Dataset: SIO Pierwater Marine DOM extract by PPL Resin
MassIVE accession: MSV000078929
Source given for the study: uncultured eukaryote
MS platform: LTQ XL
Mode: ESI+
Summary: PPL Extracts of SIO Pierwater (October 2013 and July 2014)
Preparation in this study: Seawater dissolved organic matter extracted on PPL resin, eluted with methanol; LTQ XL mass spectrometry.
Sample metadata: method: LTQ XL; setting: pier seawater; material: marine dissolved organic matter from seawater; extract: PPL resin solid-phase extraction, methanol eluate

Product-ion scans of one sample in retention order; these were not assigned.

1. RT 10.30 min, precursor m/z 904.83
high, > 40 %	872.5249; 886.5443; 873.4615
mid, 10–40 %	887.5832; 860.5865; 830.5867; 861.5285; 868.5107; 845.4260; 831.5167; 844.4399; 869.5157; 842.5312
low, ≤ 10 %	776.5665; 854.6097; 843.5370; 773.5629; 875.7015; 815.5450; 777.4874; 855.4304; 874.6242

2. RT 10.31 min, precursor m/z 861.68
high, > 40 %	829.4644; 843.4862
mid, 10–40 %	830.5178; 817.4930; 801.5136; 733.5285; 799.5223; 825.5130; 844.4811; 773.3757; 787.4796
low, ≤ 10 %	831.6297; 818.4547; 785.4930; 811.4220; 757.3134; 797.6725; 816.8355; 826.5847; 759.6478; 802.6005; 727.4690

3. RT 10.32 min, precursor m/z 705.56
high, > 40 %	673.3865; 687.3804
mid, 10–40 %	661.3978; 674.4026; 688.4462; 557.2936; 645.3727; 631.4301; 643.3913; 669.4442
low, ≤ 10 %	577.4421; 431.1223; 561.2162; 427.2314; 646.4536; 655.4684; 662.4428; 629.4559; 641.4503; 675.4741; 617.4589; 615.3874

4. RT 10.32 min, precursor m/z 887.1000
high, > 40 %	854.4400; 855.5462; 869.4816; 868.5320
mid, 10–40 %	843.4077; 842.5208; 850.5729; 758.5875; 813.6544; 851.5266; 827.4940; 825.5339; 812.5268; 759.6371; 824.5443; 826.5215
low, ≤ 10 %	857.5900; 823.5464; 727.5892; 755.4514; 811.6423; 810.5504

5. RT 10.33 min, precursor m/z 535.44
high, > 40 %	503.3000; 517.2537; 491.2503
mid, 10–40 %	475.3450; 461.2490; 473.2153; 459.3502; 447.4266; 499.2713
low, ≤ 10 %	505.3633; 504.4429; 431.2448; 433.3533; 485.3040; 507.3895; 518.3658; 389.1336; 535.4343; 403.3438; 445.3699; 489.4329; 377.4014

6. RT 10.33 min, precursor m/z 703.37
high, > 40 %	671.4151; 685.4342; 670.4653
mid, 10–40 %	684.4966; 659.4330; 643.4340; 615.5174; 575.3970; 667.4324; 641.4133; 658.4239; 629.4011
low, ≤ 10 %	627.4084; 686.5090; 571.4485; 653.4345; 628.5409; 642.4801; 666.4717; 599.3777; 672.4574; 639.4077

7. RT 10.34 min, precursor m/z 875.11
high, > 40 %	843.4705; 842.4788; 856.5530; 857.5235
mid, 10–40 %	830.4559; 831.4993; 839.4904; 815.5530; 838.5025; 746.5103; 747.4792; 814.4451; 813.4525
low, ≤ 10 %	801.4599; 799.6657; 812.4572; 825.5338; 824.4584; 800.6006; 743.4747; 757.6026; 811.4792

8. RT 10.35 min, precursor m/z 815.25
high, > 40 %	783.5268; 782.5525; 797.5234; 796.6747
mid, 10–40 %	771.4937; 741.4700; 755.6697; 770.6326; 754.7372; 778.6131; 740.5407; 687.4645; 701.6161; 753.6699; 779.7199; 785.6328
low, ≤ 10 %	752.5338; 727.4991; 655.4600; 726.5124; 765.6685; 764.2479

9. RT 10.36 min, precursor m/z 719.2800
high, > 40 %	687.3989; 701.4409; 686.3990
mid, 10–40 %	700.4609; 675.4521; 657.5071; 645.5375; 674.4461; 659.4505; 591.5018; 683.4879; 658.4676
low, ≤ 10 %	682.5221; 631.5028; 643.4629; 590.5170; 656.4402; 654.4300; 615.4498; 688.3407; 689.5027; 630.4957

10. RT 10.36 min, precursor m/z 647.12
high, > 40 %	615.3765; 629.3947; 614.3533
mid, 10–40 %	603.4236; 628.4060; 587.4475; 519.4459; 585.4271; 573.3638; 611.4057; 602.4681
low, ≤ 10 %	571.4578; 610.4379; 630.5142; 559.5070; 584.4291; 617.4555; 619.4706; 586.4217; 601.4241; 596.4207; 499.5942

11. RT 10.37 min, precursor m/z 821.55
high, > 40 %	789.4478; 803.5197
mid, 10–40 %	777.5211; 747.4405; 761.5049; 693.4753; 802.8884; 759.4763; 785.5595
low, ≤ 10 %	790.4016; 804.5651; 775.4980; 757.4600; 745.5103; 791.5581; 760.7747; 731.4958; 675.5545; 733.4758; 717.6020; 689.4539; 659.3656

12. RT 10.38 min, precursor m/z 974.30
high, > 40 %	941.5954; 955.6187; 942.5887
mid, 10–40 %	956.6127; 929.5062; 845.5562; 937.5620; 930.5690; 846.7059; 913.5974; 899.6166; 827.3788; 911.5722
low, ≤ 10 %	943.6197; 897.5997; 938.5258; 885.6661; 914.5390; 898.6013; 813.4534; 871.8478; 909.5331

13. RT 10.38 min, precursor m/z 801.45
high, > 40 %	769.5327; 783.6066
mid, 10–40 %	757.4788; 741.4952; 768.5176; 782.7847; 655.5233; 765.3714; 725.5588; 727.4116; 739.3418; 683.2830; 751.4792
low, ≤ 10 %	673.4959; 773.5477; 770.4906; 771.6386; 737.6116; 740.5180; 669.4739; 743.5488; 784.6899

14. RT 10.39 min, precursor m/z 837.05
high, > 40 %	804.4784; 805.5016; 818.5446; 819.4827
mid, 10–40 %	793.5287; 777.5421; 792.6346; 800.5779; 688.3040; 801.5953; 763.5374; 775.4681; 709.5029; 776.5084; 708.4631; 558.3024; 762.5222
low, ≤ 10 %	774.4157; 562.2396; 786.5932; 787.5554; 820.4932

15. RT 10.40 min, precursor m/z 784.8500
high, > 40 %	752.4157; 766.4999; 753.4546; 767.5234
mid, 10–40 %	741.4672; 740.5180; 725.4704; 724.4133; 711.3612; 748.5534; 710.4672; 723.5186; 739.7654; 722.5163
low, ≤ 10 %	666.5401; 656.5135; 697.4571; 734.4511; 720.5377; 657.4760; 709.6384; 749.5522

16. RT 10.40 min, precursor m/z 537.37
high, > 40 %	505.2341; 519.2613
mid, 10–40 %	477.2841; 493.3911; 463.3940; 475.3815; 461.2675
low, ≤ 10 %	487.1922; 449.3875; 433.4384; 501.2243; 435.2025; 491.3433; 507.3553; 391.3475; 421.3085; 473.3027; 520.3443; 506.3281; 509.3456; 405.4030; 365.3149

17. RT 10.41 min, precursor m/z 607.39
high, > 40 %	575.3087; 589.3101
mid, 10–40 %	563.4045; 547.3458; 533.2897; 545.3614; 531.3813
low, ≤ 10 %	571.2893; 519.4561; 501.3339; 579.4953; 479.3544; 549.4075; 576.3874; 461.3446; 590.3572; 557.3914; 505.3480; 543.3333; 503.3904; 561.4149; 577.5380

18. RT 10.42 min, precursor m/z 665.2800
high, > 40 %	633.4015; 647.3855; 632.3999
mid, 10–40 %	646.4030; 621.4084; 620.5553; 605.4661; 591.4330; 603.4199; 629.3973
low, ≤ 10 %	604.4416; 589.4250; 537.3071; 615.3441; 602.3693; 628.4997; 577.4509; 575.4050; 590.3864; 561.4067; 614.4020; 635.4540

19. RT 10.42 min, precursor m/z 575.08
high, > 40 %	543.3348; 542.4019; 556.4384; 557.3358; 531.3607
mid, 10–40 %	530.4416; 515.4304; 427.1879; 501.3426; 513.3853; 514.4922; 539.4275; 538.3934; 431.3373; 446.5030; 487.4661; 447.3958; 499.3395; 403.2819
low, ≤ 10 %	500.2632; 525.4068; 512.3410

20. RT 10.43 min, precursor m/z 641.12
high, > 40 %	609.3704; 608.4069; 623.4209; 622.5284
mid, 10–40 %	597.4590; 581.4146; 579.4450; 596.4102; 567.3556; 605.4454; 604.5385; 580.3372; 513.3859
low, ≤ 10 %	565.3809; 566.3088; 578.5641; 591.2494; 624.4713; 590.3245; 577.4661; 552.5984; 509.4254

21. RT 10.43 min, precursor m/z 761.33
high, > 40 %	729.4570; 743.5040; 728.4960; 742.4727
mid, 10–40 %	717.5403; 687.4523; 701.4471; 716.4995; 699.4800; 725.4957; 727.8887; 686.4821; 700.4991
low, ≤ 10 %	724.4641; 633.5139; 730.5267; 657.5433; 697.6357; 711.5198; 557.5087; 627.5589; 698.4676

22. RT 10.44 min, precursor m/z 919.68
high, > 40 %	887.4952; 901.5228
mid, 10–40 %	875.6447; 791.5486; 883.5060; 902.4999; 888.5099; 845.5125; 859.6050; 857.6362
low, ≤ 10 %	889.5960; 876.7325; 831.6636; 869.5432; 875.0199; 843.5723; 817.5182; 860.7906; 891.6484; 829.4778; 884.5007; 773.5920

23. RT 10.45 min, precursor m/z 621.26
high, > 40 %	589.4105; 603.5261; 577.4459; 588.5919; 561.4940
mid, 10–40 %	547.3752; 602.7407; 559.5898; 560.7418; 545.3849; 533.3339; 571.3878; 563.3706; 517.3036; 489.4127
low, ≤ 10 %	558.8614; 585.4177; 591.4617; 493.4927; 576.5731; 593.4496; 531.4135

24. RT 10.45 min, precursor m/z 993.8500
high, > 40 %	961.5518; 975.5536
mid, 10–40 %	949.4371; 962.5582; 865.6443; 976.6052; 931.5691; 957.6654; 919.5734; 933.5739
low, ≤ 10 %	917.4968; 903.6937; 861.6241; 950.5254; 943.7091; 913.4099; 907.5801; 963.6541; 929.4648; 965.5620; 920.5540; 934.6923

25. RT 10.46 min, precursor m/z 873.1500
high, > 40 %	840.4746; 854.6086; 841.5164; 855.5118
mid, 10–40 %	829.5233; 828.5327; 799.4977; 744.5717; 813.4581; 812.4911; 811.6050; 836.5257; 837.4565; 798.5883; 745.4395
low, ≤ 10 %	843.6054; 809.3723; 785.3923; 770.5670; 784.4247; 797.4474; 701.6906

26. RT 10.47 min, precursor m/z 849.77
high, > 40 %	817.4488; 831.4896
mid, 10–40 %	805.4984; 789.4230; 832.4669; 818.5848; 775.5159; 721.4863; 813.5156; 787.4576
low, ≤ 10 %	819.6647; 806.5128; 773.5011; 731.5807; 790.5379; 799.4437; 785.4244; 703.5984; 717.5515; 761.4753; 647.4586; 769.4920

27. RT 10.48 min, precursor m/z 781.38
high, > 40 %	749.4371; 763.4549
mid, 10–40 %	737.5579; 748.5023; 762.5818; 721.5270; 745.5029; 707.4673; 719.4163; 653.4265
low, ≤ 10 %	705.5161; 753.4747; 736.5056; 731.4959; 750.6868; 706.7422; 717.3624; 677.5225; 693.5582; 651.4108; 751.5386; 691.5154

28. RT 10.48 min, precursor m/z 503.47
high, > 40 %	471.3166; 485.2915; 459.3357
mid, 10–40 %	443.2683; 441.4239; 429.3779; 415.3064; 467.3272; 472.2722; 427.3909; 486.3001
low, ≤ 10 %	475.2893; 399.1793; 473.3904; 375.3450; 445.3219; 453.2918; 401.3252; 413.3232; 457.2948; 385.2386; 403.3158

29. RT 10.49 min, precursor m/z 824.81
high, > 40 %	792.5059; 806.5054; 793.4509; 807.4510
mid, 10–40 %	780.5489; 764.6230; 750.6649; 781.4954; 788.5850; 765.5546; 762.5084; 748.4226; 711.6892; 706.5927; 763.5254; 795.6003
low, ≤ 10 %	789.5861; 794.6822; 696.5526; 746.0419; 734.4354; 760.4601

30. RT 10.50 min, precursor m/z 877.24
high, > 40 %	844.6128; 858.4780; 845.5090; 859.6026
mid, 10–40 %	833.5370; 832.5117; 803.4757; 817.5240; 840.5350; 815.5992; 816.5046; 843.9612; 814.5829; 749.5926; 802.4745; 841.4760; 826.4870; 801.6043; 827.5692
low, ≤ 10 %	789.6328; 812.7090; 748.5364

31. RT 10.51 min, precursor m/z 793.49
high, > 40 %	761.4945; 775.4073; 749.4548
mid, 10–40 %	665.3934; 719.4911; 733.4379; 757.5739; 731.5452; 760.7267; 763.4588
low, ≤ 10 %	743.5034; 762.4809; 774.7393; 776.3460; 689.4966; 765.6296; 705.3365; 703.4131; 661.5010; 633.3226; 649.5220; 701.4152

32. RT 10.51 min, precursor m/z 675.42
high, > 40 %	643.4429; 657.4020; 642.5977
mid, 10–40 %	631.4474; 656.5001; 615.4695; 639.4321; 601.4475; 547.4168; 613.3905; 630.6013; 644.4447
low, ≤ 10 %	658.4448; 614.5425; 587.4947; 611.4067; 599.3895; 645.4312; 625.4564; 647.4387; 586.4861; 638.4279

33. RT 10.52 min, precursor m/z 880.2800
high, > 40 %	847.5184; 861.5990
mid, 10–40 %	862.5777; 848.5085; 819.6002; 835.5955; 843.5666; 805.5081; 836.5869; 817.6014; 849.6009; 751.5671
low, ≤ 10 %	820.6257; 752.4246; 815.5605; 818.5759; 803.5453; 829.5375; 778.5908; 733.4784; 791.6281; 777.4774

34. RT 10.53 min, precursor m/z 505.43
high, > 40 %	473.2631; 487.3355
mid, 10–40 %	461.3564; 445.2415; 431.2964; 443.2530; 429.3347
low, ≤ 10 %	474.3867; 469.3889; 417.3344; 477.4211; 377.3716; 488.3896; 401.2592; 455.3596; 447.4444; 419.3177; 441.3331; 446.4214; 387.2687; 475.4866; 423.3591

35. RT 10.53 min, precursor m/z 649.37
high, > 40 %	617.3847; 631.4629
mid, 10–40 %	605.4279; 616.4203; 630.6051; 589.4831; 575.3995; 613.3770; 587.4354
low, ≤ 10 %	521.4441; 599.4129; 618.4041; 604.5103; 573.4311; 632.4189; 503.3730; 561.4404; 585.3619; 621.3857; 588.4312; 559.3889; 590.3894

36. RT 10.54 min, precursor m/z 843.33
high, > 40 %	811.4871; 825.5059; 810.5400
mid, 10–40 %	824.5534; 799.6108; 798.8719; 769.4763; 783.4490; 781.5869; 807.4984; 715.6693; 768.4200; 782.5556
low, ≤ 10 %	711.5880; 793.5222; 685.6187; 697.4509; 813.4904; 797.6536; 815.5024; 754.5635; 806.2645

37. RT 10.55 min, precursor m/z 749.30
high, > 40 %	717.4592; 731.4766; 716.4299
mid, 10–40 %	730.4582; 705.5013; 689.4633; 713.4325; 675.5250; 704.4960; 621.4503; 687.4878
low, ≤ 10 %	712.5336; 718.4411; 673.5545; 688.5608; 674.5853; 661.5402; 603.3903; 719.5141; 686.5041; 620.5771; 698.5598

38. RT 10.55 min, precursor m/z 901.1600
high, > 40 %	868.5226; 882.5341; 869.5530; 883.5478
mid, 10–40 %	856.4820; 857.5758; 841.5021; 838.5115; 840.5556; 826.5872; 827.5965; 772.5558
low, ≤ 10 %	839.5552; 871.6799; 865.4766; 864.6384; 799.4687; 773.5833; 824.4779; 769.0912; 851.3737; 757.4217

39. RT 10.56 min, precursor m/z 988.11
high, > 40 %	955.5565; 969.5593
mid, 10–40 %	956.5883; 970.5717; 943.5703; 951.5603; 859.5457; 927.6429; 925.6594; 944.6218; 913.5706
low, ≤ 10 %	928.5814; 957.7902; 923.5175; 911.7283; 937.5430; 926.6106; 899.6849; 843.4930; 949.4790; 860.5322; 952.7834

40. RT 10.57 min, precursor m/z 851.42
high, > 40 %	819.5046; 833.5121
mid, 10–40 %	832.7375; 818.8133; 807.6312; 777.5469; 815.5383; 791.5540; 763.5110; 719.4472; 820.4409; 776.6977; 790.8335; 789.6314; 691.4836; 723.5652
low, ≤ 10 %	806.7351; 793.5520; 749.4699; 805.3787; 801.1557; 823.7712

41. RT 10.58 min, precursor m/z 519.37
high, > 40 %	487.2864; 501.3411; 475.3420
mid, 10–40 %	459.3436; 457.3351; 445.3266; 443.4075; 486.4968; 431.4089; 391.3388
low, ≤ 10 %	483.1328; 500.3374; 417.2084; 489.2629; 491.3361; 473.3704; 373.3058; 469.2177; 447.3448; 389.2326; 502.3450; 415.2231

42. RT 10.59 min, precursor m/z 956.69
high, > 40 %	938.5894; 924.5583
mid, 10–40 %	912.4589; 939.6106; 925.5710; 896.5268; 920.6539; 923.7651; 937.8657; 897.6259; 894.6098; 882.5408
low, ≤ 10 %	926.7076; 824.5984; 913.5424; 828.5335; 827.7051; 808.7939; 927.8342; 883.4571; 868.7525; 876.5169

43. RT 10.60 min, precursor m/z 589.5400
high, > 40 %	557.3292; 571.4024; 589.5372
mid, 10–40 %	529.3062; 545.3459; 572.4062; 515.3366; 558.4121; 527.3996; 476.5156; 553.4380
low, ≤ 10 %	501.3157; 561.3643; 475.4736; 457.2379; 530.2493; 546.3468; 363.3732; 461.4976; 543.5349; 458.5052; 471.3121

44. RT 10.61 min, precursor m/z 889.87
high, > 40 %	857.4769; 871.4984
mid, 10–40 %	845.4860; 858.4731; 853.5042; 872.4957; 761.5501; 829.5868; 815.5587; 827.5952; 846.6017
low, ≤ 10 %	839.4734; 813.4847; 828.7382; 801.5191; 851.7147; 816.4098; 743.5468; 757.4852; 854.5869; 699.5367; 825.5992

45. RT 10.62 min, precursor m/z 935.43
high, > 40 %	902.5528; 903.5000; 917.5115; 916.5337; 890.6732
mid, 10–40 %	891.6046; 874.6045; 861.6422; 875.7061; 904.4816; 873.6467; 899.5302; 860.5954; 807.6396; 884.5274; 872.6507; 803.5291; 905.6628; 898.6232; 806.9387; 859.5373
low, ≤ 10 %	897.7623

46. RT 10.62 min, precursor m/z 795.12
high, > 40 %	762.5001; 776.5096; 763.4537; 777.4571
mid, 10–40 %	751.4405; 735.4619; 721.5455; 750.4956; 733.3926; 734.4633; 633.4761; 758.4050; 759.5708; 720.5329; 667.4234; 666.4846; 732.4620
low, ≤ 10 %	767.5168; 730.3849; 765.4183; 744.4719; 707.4365

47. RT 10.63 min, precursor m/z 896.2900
high, > 40 %	863.4857; 877.5504; 878.4597
mid, 10–40 %	864.5685; 851.5753; 821.5963; 859.6313; 865.6966; 835.4933; 852.4500; 833.5214
low, ≤ 10 %	834.4741; 836.5700; 791.6732; 749.3480; 866.9653; 879.5167; 860.6627; 767.5345; 793.3017; 845.5421; 681.4740

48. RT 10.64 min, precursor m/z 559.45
high, > 40 %	527.3072; 541.3273; 515.3458
mid, 10–40 %	499.3815; 542.3444; 528.3698; 531.2778; 485.5212; 523.3468; 497.3218; 516.4212; 471.3688
low, ≤ 10 %	509.3969; 441.2867; 486.3897; 431.4035; 469.3583; 500.3886; 427.3433; 513.3329; 455.3400; 483.5349

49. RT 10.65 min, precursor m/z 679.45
high, > 40 %	647.4167; 661.5146
mid, 10–40 %	635.4207; 619.3671; 605.3946; 648.4318; 646.6421; 660.7022; 643.4610; 617.4173
low, ≤ 10 %	551.5230; 548.5121; 662.4331; 629.3783; 577.4322; 603.4020; 615.3795; 649.4186; 620.4173; 435.3953; 547.3669; 642.7368

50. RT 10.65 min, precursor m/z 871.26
high, > 40 %	838.4735; 839.4818; 853.5763; 852.4982
mid, 10–40 %	827.5960; 826.5433; 835.5572; 811.4791; 797.4396; 810.5892; 834.6017; 808.6042; 796.5711; 743.5479; 809.5433; 840.5612; 725.5515
low, ≤ 10 %	710.5609; 681.3770; 623.4514; 795.4664; 825.4672

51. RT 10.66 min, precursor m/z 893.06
high, > 40 %	860.4904; 861.6287; 874.5580; 875.6163
mid, 10–40 %	848.5350; 856.4404; 818.5395; 832.4930; 849.5932; 764.6033; 804.6438; 833.5537; 862.7296; 829.5167; 863.8096; 857.4344
low, ≤ 10 %	830.3843; 842.3318; 816.5722; 847.5963; 819.6108; 805.5712

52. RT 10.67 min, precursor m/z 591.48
high, > 40 %	559.3519; 573.3999
mid, 10–40 %	547.2971; 531.4057; 529.3642; 517.3677; 560.2386; 574.3206
low, ≤ 10 %	515.3160; 503.3978; 487.4654; 463.2733; 563.3758; 489.3668; 555.3950; 445.2155; 541.3087; 561.3370; 519.4221; 548.3937; 527.3252; 518.3842

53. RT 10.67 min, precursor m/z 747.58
high, > 40 %	715.4316; 729.4305
mid, 10–40 %	703.4747; 687.4684; 673.5350; 685.4572; 716.3793; 619.4348; 711.4733; 730.5086
low, ≤ 10 %	717.5447; 671.4764; 688.4357; 659.4883; 615.4734; 697.4727; 683.3337; 704.4730; 643.4738; 641.4244; 657.4344; 587.5056

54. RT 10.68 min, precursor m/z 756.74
high, > 40 %	724.4168; 738.4456; 739.4823; 725.4063
mid, 10–40 %	696.5000; 712.4614; 713.5022; 682.6293; 694.4531; 695.5302; 683.5729
low, ≤ 10 %	720.4307; 628.5677; 721.4177; 710.4141; 681.6255; 652.7352; 740.7214; 726.4839; 697.5237; 668.4810; 728.4036

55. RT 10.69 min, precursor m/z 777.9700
high, > 40 %	745.4737; 759.5091; 746.4487
mid, 10–40 %	733.4952; 760.4478; 717.4811; 703.5737; 649.5018; 741.5873; 734.4932; 715.4748
low, ≤ 10 %	747.4932; 704.4817; 713.5317; 718.5362; 701.4544; 727.4664; 689.5626; 650.5438; 749.4565; 742.6099; 716.4373

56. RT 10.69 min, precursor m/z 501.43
high, > 40 %	469.2986; 483.4123; 457.2712
mid, 10–40 %	441.2537; 427.2839; 465.2488; 470.3358; 425.2225; 439.3593; 484.3220; 473.2768
low, ≤ 10 %	455.2647; 471.4334; 413.2784; 437.3033; 397.3202; 451.3597; 415.2850; 443.3911; 440.3116; 375.2812; 485.1668

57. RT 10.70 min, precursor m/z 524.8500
high, > 40 %	492.3099; 506.3278; 493.3215; 507.3618
mid, 10–40 %	465.2382; 480.3318; 481.3804; 451.2776; 464.2680; 488.3549; 450.3067; 462.2622; 463.3454
low, ≤ 10 %	436.5299; 437.2744; 421.3041; 449.3598; 489.4271; 435.4568; 448.3450; 379.2471; 397.3611

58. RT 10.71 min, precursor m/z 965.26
high, > 40 %	932.6025; 933.5521; 946.5914; 947.6807; 817.2869
mid, 10–40 %	687.2835; 691.3671; 920.6161; 557.3011; 921.6498; 561.2357; 836.6334; 904.6228; 837.4318; 821.5344; 905.4507; 928.5839; 929.6592
low, ≤ 10 %	902.7254; 890.4446; 903.6664; 888.6075

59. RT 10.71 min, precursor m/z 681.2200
high, > 40 %	649.3598; 648.3663; 663.3934; 662.4203
mid, 10–40 %	637.4598; 621.4217; 636.3710; 607.4648; 619.3815; 645.4333; 620.5952; 644.4215; 553.4454
low, ≤ 10 %	631.3411; 549.4966; 606.3856; 552.3923; 651.4459; 605.4018; 577.3475; 592.4607; 593.3745

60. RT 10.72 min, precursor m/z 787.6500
high, > 40 %	755.4423; 769.4758
mid, 10–40 %	743.5186; 727.4672; 756.4739; 713.5052; 770.4981; 659.4420; 751.4514; 725.4254
low, ≤ 10 %	757.6761; 711.4554; 728.4951; 744.5351; 699.5281; 726.4428; 737.5445; 597.3489; 723.1695; 749.6540; 683.6514; 625.5306

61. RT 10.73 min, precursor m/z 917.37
high, > 40 %	885.5044; 884.5917; 899.5126; 898.5577
mid, 10–40 %	873.5406; 872.5670; 843.5699; 881.6584; 857.5213; 789.6281
low, ≤ 10 %	771.3898; 829.5262; 886.4585; 855.5232; 856.5673; 879.4929; 880.5106; 842.5692; 866.4715; 841.6075; 889.6832; 900.5966

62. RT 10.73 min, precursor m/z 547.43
high, > 40 %	515.3237; 529.3298
mid, 10–40 %	503.3088; 487.3342; 473.3705; 485.2354; 511.3459
low, ≤ 10 %	516.3206; 459.2635; 471.4114; 419.3041; 530.4294; 445.3082; 489.4046; 517.3991; 403.2761; 519.4062; 401.2615; 387.3297; 371.2578; 443.4151; 453.3234

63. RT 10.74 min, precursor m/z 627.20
high, > 40 %	595.3276; 609.3643; 594.3205
mid, 10–40 %	608.3725; 583.3823; 567.3879; 499.3068; 566.4807; 553.3261; 591.3671
low, ≤ 10 %	551.4361; 565.4830; 497.3959; 596.3698; 590.4447; 582.5302; 577.3961; 493.2790; 539.3422; 563.3418; 455.4183; 552.2820
